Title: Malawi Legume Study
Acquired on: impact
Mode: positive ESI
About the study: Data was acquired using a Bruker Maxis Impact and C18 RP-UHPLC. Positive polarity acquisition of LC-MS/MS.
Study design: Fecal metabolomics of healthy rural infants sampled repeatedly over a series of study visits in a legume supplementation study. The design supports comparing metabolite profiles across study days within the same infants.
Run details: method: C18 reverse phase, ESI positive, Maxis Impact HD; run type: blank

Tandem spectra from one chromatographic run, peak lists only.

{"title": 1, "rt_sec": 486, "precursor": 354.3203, "ms2": [[75.0284, 14], [76.9973, 6], [83.0832, 6], [85.0666, 8], [93.0150, 7], [93.0350, 7], [95.0183, 7], [98.0474, 8], [101.0354, 8], [107.0514, 16], [115.0751, 11], [117.0731, 15], [118.0881, 9], [121.0929, 6], [124.1194, 9], [131.0889, 15], [139.1463, 8], [142.0560, 8], [147.0807, 15], [147.1188, 7], [169.1478, 8], [181.0882, 9], [190.0058, 11], [220.9247, 10], [221.1202, 8], [230.0887, 7], [286.2517, 7], [313.2914, 33], [314.2962, 9], [325.3383, 7], [331.2603, 7], [331.3042, 100], [332.3046, 26], [334.3147, 12], [349.3228, 27], [354.3210, 63]]}

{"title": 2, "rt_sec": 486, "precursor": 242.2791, "ms2": [[85.1035, 100], [156.1395, 23], [175.9486, 28], [184.8901, 33], [184.9289, 33], [199.0910, 22], [203.0930, 33], [208.8797, 32], [219.9625, 31], [225.1370, 22]]}

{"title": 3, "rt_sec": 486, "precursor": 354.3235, "ms2": [[75.0243, 7], [79.0221, 12], [86.0512, 6], [94.0372, 11], [95.0217, 8], [107.0515, 6], [111.0451, 4], [113.0236, 4], [117.0368, 4], [117.0757, 10], [118.0763, 5], [123.1195, 8], [127.0584, 4], [131.0831, 8], [137.1322, 5], [142.9399, 4], [147.0851, 12], [149.1006, 6], [164.0841, 5], [167.1797, 4], [284.8078, 4], [288.9343, 5], [294.1277, 5], [296.2881, 5], [302.7689, 5], [311.1393, 6], [313.2899, 11], [314.2988, 6], [329.1834, 4], [330.1354, 4], [331.3055, 100], [332.3076, 23], [333.6576, 4], [336.2848, 4], [349.3167, 22], [354.3230, 43]]}

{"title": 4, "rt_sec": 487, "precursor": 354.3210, "ms2": [[75.0276, 8], [77.0064, 6], [93.0355, 5], [95.0134, 10], [97.0301, 3], [104.0353, 3], [112.1341, 3], [117.0766, 5], [131.0880, 12], [135.0816, 3], [139.1438, 5], [147.0838, 7], [148.0836, 5], [153.1612, 3], [165.0935, 5], [167.1064, 3], [181.1666, 4], [313.2925, 26], [314.2948, 7], [324.9119, 4], [325.0325, 3], [327.9830, 4], [329.2837, 4], [331.3037, 100], [332.3110, 21], [333.3092, 10], [349.3152, 22], [350.3209, 6], [352.1992, 4], [354.3229, 51]]}

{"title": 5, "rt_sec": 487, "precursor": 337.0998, "ms2": [[121.1001, 69], [135.1052, 69], [256.2698, 100], [279.1567, 54], [281.0275, 54], [298.3158, 49], [313.8737, 63], [317.1702, 54], [319.3108, 66]]}

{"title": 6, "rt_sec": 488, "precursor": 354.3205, "ms2": [[75.0259, 16], [77.0033, 7], [85.0991, 3], [92.0578, 4], [93.0349, 14], [97.0446, 4], [97.1028, 5], [107.0677, 4], [111.1131, 5], [113.0745, 5], [115.0403, 3], [117.0734, 8], [129.0720, 5], [131.0869, 14], [135.0881, 6], [139.0751, 6], [147.0839, 10], [181.1937, 4], [295.2832, 3], [313.2898, 34], [314.2919, 9], [329.2741, 3], [331.1843, 3], [331.2205, 3], [331.3021, 100], [332.3036, 22], [333.3044, 11], [338.1955, 3], [349.3206, 5], [352.2371, 3], [352.2552, 4], [354.3198, 55]]}

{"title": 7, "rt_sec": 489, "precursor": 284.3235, "ms2": [[90.9785, 100], [95.0828, 67], [99.1152, 42], [109.1015, 49], [117.9600, 45], [123.0441, 35], [123.1175, 56], [125.1294, 55], [127.1461, 45], [149.1337, 35], [169.1550, 29], [173.0935, 44], [173.1390, 56], [210.8821, 38], [216.9228, 29], [225.1365, 40], [238.8751, 55], [240.2320, 29], [245.2245, 42], [247.1354, 47], [248.2455, 82], [250.9913, 38], [256.8911, 40], [260.8943, 45], [260.9566, 58], [265.2622, 80], [279.8958, 58], [282.2775, 29]]}

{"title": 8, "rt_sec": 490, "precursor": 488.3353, "ms2": [[90.0648, 21], [99.0818, 21], [117.0900, 39], [123.0504, 34], [157.0833, 21], [161.1272, 21], [173.0990, 29], [175.1304, 21], [199.1227, 32], [233.1782, 27], [254.1384, 27], [284.9539, 17], [313.2789, 50], [349.2264, 24], [350.0841, 22], [373.1856, 32], [385.3723, 19], [405.7940, 23], [419.1708, 21], [445.4201, 25], [447.2245, 18], [461.1858, 24], [462.9119, 33], [469.2622, 29], [480.3172, 21], [481.2690, 25], [485.2480, 29], [485.3404, 44], [485.4031, 22], [486.3626, 26], [486.4041, 28], [486.5604, 17], [488.3339, 100]]}

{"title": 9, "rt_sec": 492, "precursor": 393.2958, "ms2": [[113.1296, 5], [114.1327, 4], [149.0239, 96], [149.0696, 5], [150.0251, 7], [151.0142, 7], [151.0318, 10], [167.0356, 29], [168.0429, 6], [177.0028, 4], [181.0843, 5], [187.9299, 3], [191.0202, 3], [237.0008, 6], [239.0017, 6], [263.8282, 4], [269.2929, 9], [271.2053, 4], [297.2362, 3], [331.2047, 7], [333.3077, 6], [347.9539, 4], [350.1473, 4], [357.2812, 4], [367.1931, 5], [369.0671, 6], [391.3464, 3], [393.3015, 100]]}

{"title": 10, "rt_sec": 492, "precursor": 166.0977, "ms2": [[84.0434, 5], [84.9584, 8], [85.0461, 9], [124.0853, 100], [125.0737, 12], [125.0924, 7], [125.9887, 4], [140.0569, 5], [143.9953, 6], [148.0889, 6], [149.0740, 7], [154.0752, 9], [166.0982, 91]]}

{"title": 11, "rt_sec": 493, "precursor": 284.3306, "ms2": [[80.9478, 3], [83.0861, 2], [127.1500, 2], [130.0263, 2], [156.1685, 2], [177.0210, 3], [188.9896, 2], [196.9796, 2], [205.0807, 2], [212.9307, 2], [219.9845, 3], [233.2821, 2], [233.8893, 2], [237.9931, 4], [238.8893, 2], [240.8795, 2], [243.8727, 2], [256.8885, 2], [259.8842, 3], [263.0664, 2], [263.3237, 5], [265.2487, 2], [268.3032, 2], [279.9030, 3], [284.3321, 100]]}

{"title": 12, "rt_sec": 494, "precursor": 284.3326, "ms2": [[90.9757, 3], [97.0752, 2], [111.1221, 2], [135.1095, 3], [149.1337, 2], [175.1106, 3], [218.8655, 2], [233.8960, 2], [238.8821, 2], [240.9965, 2], [243.7492, 3], [248.2471, 2], [250.1885, 2], [252.9460, 3], [262.9214, 2], [267.1166, 2], [272.8677, 3], [274.8280, 2], [284.3322, 100]]}

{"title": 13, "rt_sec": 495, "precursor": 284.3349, "ms2": [[93.0672, 46], [125.1362, 54], [135.1175, 41], [158.9657, 33], [159.1409, 30], [170.0309, 30], [198.9899, 32], [214.9903, 51], [238.9148, 27], [241.0717, 44], [243.1388, 27], [253.8950, 49], [259.8908, 32], [261.8880, 100], [265.1762, 33], [281.9032, 25]]}

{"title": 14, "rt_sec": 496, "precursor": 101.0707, "ms2": [[88.0153, 9], [101.0697, 100]]}

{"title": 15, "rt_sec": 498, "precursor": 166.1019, "ms2": [[102.9694, 9], [107.0616, 8], [124.0874, 100], [125.0874, 19], [125.9838, 13], [126.0785, 11], [131.0483, 10], [148.0810, 11], [149.0693, 9], [150.0669, 13], [162.0089, 14]]}

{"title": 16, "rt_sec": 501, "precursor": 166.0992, "ms2": [[84.9611, 9], [120.0862, 8], [121.9730, 5], [124.0876, 86], [125.0806, 6], [148.0795, 4], [149.0813, 6], [151.0812, 6], [162.0082, 4], [166.1003, 100]]}

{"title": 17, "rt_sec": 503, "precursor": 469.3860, "ms2": [[89.0590, 8], [90.9745, 4], [101.0597, 4], [170.0390, 6], [184.8909, 4], [190.9048, 6], [191.1736, 4], [195.1072, 6], [213.1955, 3], [214.2528, 6], [227.1219, 6], [268.2959, 4], [284.8119, 8], [285.8163, 6], [317.0912, 6], [327.1583, 5], [346.7940, 3], [352.8025, 4], [352.8890, 5], [359.0019, 4], [359.4061, 7], [389.8057, 5], [413.1720, 6], [415.2146, 4], [427.2933, 5], [433.3759, 4], [448.2355, 4], [451.3850, 5], [461.7681, 4], [463.2235, 4], [466.5341, 46], [467.3189, 11], [467.3604, 5], [467.5483, 24], [467.7980, 4], [469.3820, 100]]}

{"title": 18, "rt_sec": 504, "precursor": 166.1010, "ms2": [[84.0470, 7], [84.9590, 8], [107.0639, 11], [109.0260, 7], [120.0785, 8], [121.9780, 10], [124.0584, 10], [124.0875, 100], [125.0892, 36], [141.9727, 6], [149.1051, 7], [162.0040, 9]]}

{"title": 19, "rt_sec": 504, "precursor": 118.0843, "ms2": [[85.0370, 5], [118.0860, 100]]}

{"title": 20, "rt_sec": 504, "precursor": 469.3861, "ms2": [[165.1007, 2], [186.0807, 2], [201.0683, 2], [214.2573, 1], [235.1956, 2], [239.1357, 1], [254.9195, 2], [279.7833, 2], [283.1808, 1], [283.2674, 2], [284.9746, 1], [285.8197, 2], [291.1696, 2], [301.9729, 1], [313.2711, 1], [327.2252, 2], [330.0853, 1], [337.7899, 2], [407.1776, 1], [415.0708, 1], [428.7641, 1], [436.3099, 1], [450.8632, 2], [451.4587, 2], [466.3229, 2], [466.4681, 3], [466.5390, 21], [467.2403, 4], [467.3115, 7], [467.3650, 2], [467.5378, 13], [467.8182, 3], [469.3859, 100]]}

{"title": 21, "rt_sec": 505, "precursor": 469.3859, "ms2": [[82.9464, 1], [85.0987, 1], [98.9156, 1], [133.0877, 2], [144.0753, 1], [153.0927, 1], [160.9114, 1], [162.9067, 2], [180.9168, 2], [181.2037, 1], [183.1740, 1], [184.8860, 1], [188.1037, 1], [259.8816, 2], [264.9565, 1], [279.8153, 3], [284.8156, 3], [298.3416, 1], [302.1662, 1], [302.7846, 1], [303.8341, 2], [313.2672, 1], [320.2057, 1], [320.8682, 1], [339.0760, 1], [407.9165, 1], [423.4433, 1], [429.1609, 1], [451.3571, 1], [451.3829, 1], [466.5354, 17], [467.1797, 1], [467.3261, 1], [467.3934, 1], [467.5412, 13], [469.3865, 100]]}

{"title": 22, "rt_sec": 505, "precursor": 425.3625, "ms2": [[109.0814, 4], [139.1111, 5], [158.9950, 4], [162.9068, 7], [168.0605, 5], [177.0839, 5], [177.1588, 5], [183.0647, 5], [184.8898, 8], [185.0487, 5], [186.8908, 7], [195.0645, 6], [200.9990, 6], [224.1317, 8], [228.8967, 5], [240.2698, 4], [258.9621, 6], [264.8723, 5], [266.8287, 5], [271.9415, 5], [279.2751, 7], [288.9171, 6], [311.3112, 4], [322.3189, 4], [324.3055, 10], [325.3314, 9], [326.3755, 7], [336.3437, 4], [383.1809, 9], [400.1668, 5], [402.1728, 6], [408.3779, 10], [409.4048, 7], [414.2502, 5], [422.2352, 5], [425.3581, 100]]}

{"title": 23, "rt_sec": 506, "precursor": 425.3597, "ms2": [[82.9488, 3], [90.9755, 3], [97.1007, 2], [113.0978, 3], [133.0849, 4], [147.0766, 2], [152.9991, 2], [183.0606, 2], [184.8861, 4], [195.0900, 2], [217.0921, 2], [239.1514, 3], [242.2806, 6], [258.1609, 2], [282.2860, 2], [313.0462, 2], [322.3135, 2], [324.3268, 7], [341.1378, 2], [348.2560, 2], [355.3942, 3], [368.1958, 2], [373.1270, 3], [381.2678, 2], [385.2248, 4], [395.1635, 2], [396.2812, 2], [397.2407, 2], [400.2387, 2], [405.1815, 2], [407.3396, 3], [407.7444, 2], [408.3816, 6], [409.3744, 3], [423.1824, 2], [425.3622, 100]]}

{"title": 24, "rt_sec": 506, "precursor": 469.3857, "ms2": [[80.9475, 9], [133.0891, 6], [166.0907, 16], [193.0890, 7], [212.2344, 4], [215.2377, 5], [221.1182, 5], [225.1958, 3], [227.0253, 4], [231.0792, 4], [252.8814, 4], [265.1758, 5], [268.9106, 8], [271.1210, 6], [282.1123, 4], [284.8108, 8], [317.8188, 3], [342.2276, 4], [374.2961, 5], [410.9277, 5], [424.7510, 6], [435.3014, 3], [440.9127, 5], [446.0575, 4], [454.8273, 4], [466.0746, 6], [466.3951, 4], [466.4353, 4], [466.4799, 5], [466.5382, 61], [466.8108, 4], [467.3132, 9], [467.3814, 5], [467.5353, 29], [467.8055, 5], [469.3863, 100]]}

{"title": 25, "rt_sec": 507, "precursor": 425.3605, "ms2": [[80.9481, 5], [123.0724, 5], [159.0861, 4], [161.0788, 6], [168.9183, 5], [177.1250, 4], [184.1142, 5], [190.9045, 4], [195.0202, 5], [203.0461, 4], [213.0530, 7], [235.1064, 4], [237.1146, 5], [240.2757, 6], [240.8486, 4], [242.1298, 5], [252.1150, 6], [256.9111, 5], [294.1296, 4], [311.2679, 5], [324.3311, 9], [336.3288, 4], [352.9785, 5], [353.8830, 4], [354.2418, 6], [361.0514, 5], [361.6511, 4], [378.1784, 5], [385.7244, 4], [392.7456, 7], [396.2511, 4], [408.3821, 11], [409.2822, 6], [409.3891, 4], [423.2858, 6], [425.3588, 100]]}

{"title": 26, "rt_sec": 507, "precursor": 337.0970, "ms2": [[99.1171, 100], [107.0871, 44], [115.0516, 52], [121.1000, 48], [141.9517, 62], [180.9085, 42], [198.8317, 46], [214.0883, 31], [224.9371, 38], [226.9839, 46], [232.9084, 33], [252.1474, 44], [254.2171, 52], [268.8914, 50], [287.7390, 50], [291.2760, 37], [303.3096, 35], [304.1089, 48], [316.2817, 38], [321.3141, 42], [327.9187, 52], [335.1942, 56], [335.2270, 67]]}

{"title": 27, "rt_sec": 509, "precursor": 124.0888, "ms2": [[83.0624, 2], [84.0563, 1], [107.0573, 1], [124.0864, 100]]}

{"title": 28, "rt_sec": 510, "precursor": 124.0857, "ms2": [[83.0607, 2], [84.0434, 1], [124.0867, 100]]}

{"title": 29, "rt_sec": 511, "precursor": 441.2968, "ms2": [[86.0982, 6], [98.1043, 5], [105.0697, 4], [109.1027, 7], [113.0598, 5], [121.1034, 5], [142.9433, 5], [145.9530, 7], [163.1159, 5], [178.1199, 7], [184.1475, 9], [184.8867, 8], [258.9092, 9], [285.1813, 5], [291.1513, 6], [295.0875, 5], [308.8758, 5], [314.1952, 6], [330.1726, 5], [341.1925, 4], [346.7787, 5], [375.9895, 7], [383.2017, 7], [385.1831, 4], [399.1883, 5], [399.3284, 5], [412.3430, 5], [422.3578, 4], [438.4430, 5], [438.5071, 20], [439.3593, 4], [439.5170, 10], [441.3003, 100]]}

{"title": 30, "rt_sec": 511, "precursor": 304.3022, "ms2": [[80.0435, 7], [91.0577, 9], [96.9246, 4], [128.9511, 5], [162.0928, 7], [162.9064, 10], [163.9096, 7], [197.1928, 4], [226.2580, 3], [240.0168, 5], [244.1929, 7], [253.9196, 5], [257.1080, 4], [262.8295, 4], [278.9138, 4], [282.7939, 5], [297.9660, 4], [304.3003, 100]]}

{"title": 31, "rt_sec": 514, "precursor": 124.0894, "ms2": [[83.0598, 1], [84.0448, 1], [108.0412, 1], [115.9652, 1], [116.9683, 1], [124.0869, 100]]}

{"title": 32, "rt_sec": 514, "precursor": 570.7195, "ms2": [[89.0605, 9], [134.0867, 6], [153.0204, 7], [227.0550, 8], [228.2459, 7], [244.1652, 7], [255.2287, 9], [261.0954, 7], [280.1417, 6], [281.1168, 7], [371.2456, 12], [474.3246, 6], [527.0112, 7], [532.4710, 7], [540.4045, 6], [548.4100, 7], [551.3680, 6], [567.3277, 8], [567.5286, 7], [567.6320, 62], [567.9601, 9], [568.6357, 39], [568.7128, 12], [569.0554, 20], [570.7161, 100]]}

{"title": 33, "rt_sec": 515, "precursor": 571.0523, "ms2": [[117.0916, 9], [175.1286, 3], [184.8892, 4], [186.1243, 10], [196.0090, 4], [215.1441, 6], [247.8402, 3], [248.1555, 4], [256.9825, 3], [265.8422, 3], [326.8342, 3], [371.1861, 3], [487.3275, 3], [567.6313, 16], [567.6801, 3], [568.6324, 15], [568.7151, 9], [569.0579, 11], [569.3186, 6], [569.3811, 10], [569.4466, 3], [571.0551, 100]]}

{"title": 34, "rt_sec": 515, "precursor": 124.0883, "ms2": [[79.0535, 1], [83.0599, 2], [84.9270, 1], [115.9655, 1], [124.0867, 100]]}

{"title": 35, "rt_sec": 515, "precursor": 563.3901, "ms2": [[155.1782, 21], [177.1116, 23], [190.0214, 19], [203.0547, 18], [226.9511, 18], [246.1778, 17], [247.1296, 17], [267.1791, 17], [267.2697, 100], [268.1831, 19], [268.2733, 24], [281.2929, 24], [282.2774, 35], [289.1587, 21], [296.3078, 20], [298.3469, 52], [310.3062, 32], [312.3220, 19], [312.3658, 18], [395.3354, 19], [516.3166, 18], [560.3155, 20], [560.3884, 34], [560.4177, 49], [560.8079, 29], [561.2817, 18], [561.3219, 56], [561.3895, 100]]}

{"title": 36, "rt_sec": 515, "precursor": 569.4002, "ms2": [[117.0894, 7], [175.1337, 4], [184.8865, 4], [187.7818, 3], [219.1401, 4], [291.2055, 4], [298.2721, 3], [298.3487, 7], [356.0807, 3], [415.3999, 3], [439.3504, 3], [475.4080, 3], [566.2553, 4], [566.6228, 100], [567.3558, 4], [567.6329, 34]]}

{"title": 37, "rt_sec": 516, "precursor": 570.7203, "ms2": [[81.0313, 6], [117.0913, 9], [175.1358, 9], [186.1223, 2], [215.1494, 2], [244.1724, 2], [247.8327, 2], [253.1732, 2], [273.1866, 4], [313.1968, 2], [545.3874, 2], [567.3851, 3], [567.6240, 16], [568.5621, 3], [568.6304, 7], [568.7158, 15], [569.0485, 13], [569.0998, 2], [570.7183, 100]]}

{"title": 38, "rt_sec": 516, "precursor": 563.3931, "ms2": [[81.0324, 40], [117.0924, 70], [118.0951, 16], [137.1044, 18], [175.1346, 29], [186.1232, 47], [215.1498, 22], [233.1758, 24], [244.1632, 17], [247.8404, 20], [248.1615, 17], [267.1765, 16], [267.2676, 39], [273.1890, 78], [296.3312, 26], [298.3492, 100], [299.3469, 30], [302.7050, 23], [310.3111, 77], [312.3272, 28], [312.3618, 41], [325.3295, 19], [343.1404, 23], [389.2453, 17], [409.2520, 17], [429.2866, 19], [503.9236, 16], [535.5034, 16], [553.8946, 23], [560.3076, 18], [560.4314, 26], [561.3265, 87], [561.3959, 72]]}

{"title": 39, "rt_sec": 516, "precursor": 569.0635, "ms2": [[81.0318, 8], [89.0596, 6], [90.9773, 6], [117.0904, 10], [175.1362, 10], [186.1270, 9], [226.9550, 6], [244.1633, 5], [251.9338, 7], [282.2785, 9], [286.8593, 5], [296.3242, 10], [298.3491, 10], [299.3483, 7], [313.1950, 6], [351.7265, 5], [371.7437, 7], [389.2565, 8], [505.3293, 7], [549.2897, 7], [560.7778, 5], [565.6504, 25], [566.3265, 7], [566.6190, 100]]}

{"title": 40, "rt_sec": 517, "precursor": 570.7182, "ms2": [[81.0298, 4], [87.0425, 2], [117.0910, 3], [175.1327, 5], [186.1242, 6], [215.1429, 3], [233.1746, 1], [244.1676, 5], [260.1879, 2], [267.1842, 3], [273.1927, 2], [274.1875, 2], [567.6332, 12], [568.5447, 1], [568.6242, 6], [568.7172, 12], [568.8860, 2], [569.0493, 9], [570.7192, 100]]}
